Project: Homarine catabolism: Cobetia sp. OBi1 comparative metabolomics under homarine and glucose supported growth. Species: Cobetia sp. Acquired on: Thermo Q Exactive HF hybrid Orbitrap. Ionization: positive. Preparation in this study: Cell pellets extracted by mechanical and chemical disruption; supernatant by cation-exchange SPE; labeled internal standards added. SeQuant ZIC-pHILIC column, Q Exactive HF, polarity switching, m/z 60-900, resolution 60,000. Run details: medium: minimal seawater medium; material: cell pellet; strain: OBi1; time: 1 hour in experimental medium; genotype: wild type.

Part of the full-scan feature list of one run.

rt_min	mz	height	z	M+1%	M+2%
13.25	297.049	1.3e4	-	-	-
13.25	236.989	1.2e4	-	-	-
13.25	280.984	1.1e4	-	-	-
13.25	469.938	1.0e4	-	-	-
13.25	288.290	1.0e4	-	-	-
13.25	136.087	9.2e3	-	-	-
13.25	152.057	9.2e3	-	-	-
13.25	380.895	9.0e3	-	-	-
13.25	282.014	8.9e3	-	-	-
13.25	396.917	8.5e3	-	-	-
13.25	174.113	8.3e3	-	-	-
13.27	181.011	6.2e4	-	-	-
13.27	149.064	6.1e4	-	-	-
13.27	134.045	5.6e4	-	-	-
13.27	201.135	5.0e4	-	-	-
13.27	153.090	5.0e4	-	-	-
13.27	124.100	4.7e4	-	-	-
13.27	286.113	3.8e4	-	-	-
13.27	268.104	3.3e4	-	-	-
13.27	112.087	3.2e4	-	-	-
13.27	98.080	3.0e4	-	-	-
13.27	149.014	2.8e4	-	-	-
13.27	97.992	2.7e4	-	-	-
13.27	80.948	2.4e4	-	-	-
13.27	156.991	2.3e4	-	-	-
13.27	144.066	2.0e4	-	-	-
13.27	171.077	2.0e4	-	-	-
13.27	68.050	1.5e4	-	-	-
13.27	155.087	1.3e4	-	-	-
13.27	273.089	1.3e4	-	-	-
13.27	166.046	1.2e4	-	-	-
13.27	169.058	1.1e4	-	-	-
13.27	222.108	9.2e3	-	-	-
13.27	170.027	7.7e3	-	-	-
13.29	156.981	1.7e4	-	-	-
13.29	140.143	8.9e3	-	-	-
13.30	220.926	5.5e4	-	-	-
13.30	254.939	1.6e4	-	-	-
13.30	405.162	1.1e4	-	-	-
13.30	148.112	9.5e3	-	-	-
